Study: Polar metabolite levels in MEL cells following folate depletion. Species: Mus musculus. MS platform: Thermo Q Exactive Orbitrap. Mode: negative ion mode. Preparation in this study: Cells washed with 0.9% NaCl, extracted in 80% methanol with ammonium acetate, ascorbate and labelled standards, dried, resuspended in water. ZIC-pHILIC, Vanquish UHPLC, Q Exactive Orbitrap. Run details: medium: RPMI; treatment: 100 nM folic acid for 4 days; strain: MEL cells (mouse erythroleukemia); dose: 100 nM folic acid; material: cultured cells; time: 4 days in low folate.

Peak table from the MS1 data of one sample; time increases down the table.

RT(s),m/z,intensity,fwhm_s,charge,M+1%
604,130.088,2.4e5,159,-,-
604,133.028,2.2e5,11,-,-
604,265.021,1.3e5,21,-,-
606,171.007,4.6e5,9,-,-
606,169.987,1.6e5,9,-,-
606,135.945,1.1e5,60,-,-
609,376.042,5.3e5,32,-,-
609,447.993,4.0e5,14,-,-
609,392.053,3.8e5,36,-,-
609,466.004,3.7e5,16,1,34
609,300.050,3.5e5,21,-,-
609,166.055,2.8e5,25,-,-
609,290.968,1.1e5,16,-,-
611,487.102,5.3e5,14,-,-
611,161.010,4.1e5,193,-,-
611,211.002,3.3e5,32,-,-
611,125.047,3.1e5,14,-,-
611,119.035,3.0e5,50,-,-
611,247.050,1.8e5,11,-,-
611,387.068,1.6e5,37,-,-
611,175.041,1.5e5,16,-,-
611,116.983,1.5e5,41,-,-
611,125.900,1.3e5,18,-,-
611,535.071,1.1e5,9,-,-
611,394.065,1.0e5,18,-,-
611,259.023,9.7e4,9,-,-
611,105.936,9.3e4,55,-,-
611,145.051,8.3e4,11,-,-
613,325.185,1.7e5,378,-,-
613,228.997,9.5e4,30,-,-
613,168.025,8.5e4,9,-,-
616,294.051,3.1e5,16,-,-
616,135.971,2.3e5,66,-,-
616,273.039,1.4e5,14,-,-
616,283.265,1.3e5,225,-,-
616,489.078,1.3e5,14,-,-
616,298.071,1.2e5,9,-,-
616,162.041,1.1e5,9,-,-
616,122.025,8.7e4,11,-,-
616,160.950,8.4e4,51,-,-
616,80.965,8.1e4,34,-,-
616,154.948,5.6e4,14,-,-
616,494.048,5.5e4,11,-,-
616,90.028,5.4e4,14,-,-
618,628.061,5.4e5,16,1,21
618,323.030,3.5e5,16,-,-
618,243.099,2.5e5,14,-,-
618,322.046,1.9e5,14,-,-
618,234.026,1.8e5,11,-,-
618,804.095,1.6e5,14,-,-
618,290.089,1.2e5,9,-,-
618,201.017,1.0e5,9,-,-
618,111.020,1.0e5,27,-,-
618,789.146,7.7e4,11,-,-
618,453.016,7.6e4,18,-,-
618,507.055,7.1e4,7,-,-
618,101.061,6.8e4,18,-,-
618,175.051,5.8e4,9,-,-
620,382.552,2.3e5,14,-,-
620,164.057,2.1e5,18,-,-
620,203.068,1.9e5,16,-,-
620,246.969,1.9e5,11,-,-
620,120.030,1.8e5,11,-,-
620,423.001,1.5e5,9,-,-
620,471.027,1.3e5,32,-,-
620,644.029,1.1e5,9,-,-
620,353.010,9.6e4,9,-,-
620,280.105,8.8e4,9,-,-
620,710.054,8.7e4,11,-,-
620,501.218,6.7e4,16,1,40
622,379.030,3.8e5,14,-,-
622,127.999,2.4e5,48,-,-
622,377.014,1.8e5,9,-,-
622,425.039,1.7e5,14,-,-
622,866.131,1.0e5,14,-,-
622,190.973,9.8e4,11,-,-
622,476.076,7.5e4,9,-,-
622,154.015,6.5e4,16,-,-
622,140.966,5.0e4,23,-,-
622,434.072,4.2e4,9,-,-
625,95.980,3.9e5,211,-,-
625,96.978,3.0e5,57,-,-
625,171.042,1.9e5,14,-,-
625,432.560,1.4e5,16,2,59
625,191.028,1.3e5,21,-,-
625,143.108,1.0e5,523,-,-
625,367.077,9.9e4,14,-,-
625,377.044,6.7e4,9,-,-
625,356.977,6.3e4,16,-,-
625,232.925,6.3e4,9,-,-
627,218.031,5.5e5,50,1,9
627,166.055,2.5e5,367,-,-
627,144.976,2.2e5,200,-,-
627,363.099,2.1e5,14,1,22
627,103.999,1.8e5,60,-,-
627,260.089,1.5e5,14,-,-
627,311.170,1.4e5,383,-,-
627,254.698,1.4e5,14,-,-
627,280.021,9.7e4,11,-,-
627,132.868,7.7e4,18,-,-
627,428.059,7.6e4,9,-,-
627,168.013,7.5e4,41,-,-
627,212.003,7.0e4,21,-,-
627,127.052,5.9e4,9,-,-
627,175.103,5.6e4,16,-,-
627,189.052,5.5e4,11,-,-
627,269.249,5.2e4,21,-,-
627,188.020,4.2e4,11,-,-
629,229.084,4.3e5,11,-,-
629,305.053,1.5e5,44,-,-
629,295.071,1.4e5,11,-,-
629,212.076,1.3e5,64,-,-
629,125.900,1.3e5,14,-,-
629,255.478,1.2e5,14,-,-
629,367.029,1.2e5,28,-,-
629,122.968,1.0e5,30,-,-
629,294.180,8.9e4,44,-,-
629,389.035,8.8e4,18,-,-
629,367.034,7.8e4,18,-,-
629,115.077,7.6e4,39,-,-
629,491.094,7.3e4,11,-,-
629,370.061,7.2e4,18,-,-
629,157.087,6.9e4,32,-,-
629,144.067,5.7e4,25,-,-
629,156.944,5.7e4,18,-,-
629,206.031,4.7e4,16,-,-
629,185.082,4.6e4,11,-,-
629,191.090,4.6e4,9,-,-
629,517.040,2.6e4,7,-,-
632,294.994,2.5e5,25,-,-
632,142.999,2.2e5,28,-,-
632,511.964,1.8e5,14,1,28
632,489.995,1.3e5,16,-,-
632,131.024,1.1e5,21,-,-
632,166.044,7.6e4,16,-,-
632,137.036,6.2e4,18,-,-
632,335.027,5.9e4,21,-,-
634,321.047,2.5e5,18,-,-
634,239.017,2.2e5,16,-,-
634,191.011,2.0e5,16,-,-
634,390.983,1.8e5,16,-,-
634,405.030,1.2e5,14,-,-
634,233.079,8.4e4,25,-,-
634,172.971,7.3e4,25,-,-
634,487.022,6.9e4,12,-,-
634,539.068,6.8e4,11,-,-
634,190.950,6.2e4,18,-,-
634,158.083,6.2e4,30,-,-
634,175.088,5.5e4,23,-,-
634,135.045,5.2e4,23,-,-
634,143.035,5.0e4,16,-,-
634,166.997,4.9e4,9,-,-
634,166.023,4.1e4,9,-,-
634,192.973,4.0e4,9,-,-
634,146.982,3.8e4,11,-,-
634,128.981,3.2e4,9,-,-
636,152.981,5.1e5,18,-,-
636,163.025,2.9e5,23,-,-
636,83.014,2.8e5,21,-,-
636,71.014,2.7e5,25,-,-
636,140.012,2.6e5,14,-,-
636,247.031,2.3e5,14,-,-
636,130.999,2.1e5,28,-,-
636,337.042,1.7e5,23,-,-
636,213.002,1.7e5,18,-,-
636,423.041,1.4e5,14,-,-
636,208.047,1.4e5,23,-,-
636,372.972,1.1e5,21,-,-
636,339.201,8.4e4,28,-,-
636,343.030,8.0e4,12,-,-
636,407.099,8.0e4,14,-,-
636,353.037,7.8e4,12,-,-
636,425.004,7.7e4,18,-,-
636,246.978,7.7e4,21,-,-
636,100.012,7.1e4,30,-,-
636,231.000,7.0e4,16,-,-
636,96.985,6.7e4,34,-,-
636,293.014,6.6e4,16,-,-
636,361.040,6.3e4,9,-,-
636,156.067,3.8e4,12,-,-
636,120.973,3.6e4,12,-,-
638,76.970,3.8e5,240,-,-
638,419.069,3.7e5,18,1,16
638,75.009,3.0e5,57,-,-
638,191.012,1.7e5,18,-,-
638,312.061,1.3e5,14,-,-
638,421.040,9.7e4,16,-,-
638,380.049,9.3e4,21,-,-
638,184.048,7.7e4,14,-,-
638,143.072,7.4e4,16,-,-
638,217.017,6.5e4,28,-,-
638,258.922,6.3e4,9,-,-
638,154.948,5.7e4,23,-,-
638,127.040,5.7e4,12,-,-
638,129.092,5.5e4,37,-,-
638,293.998,5.3e4,16,-,-
638,250.987,5.0e4,16,-,-
638,188.021,4.6e4,16,-,-
638,502.981,3.3e4,5,-,-
641,390.038,4.9e5,39,-,-
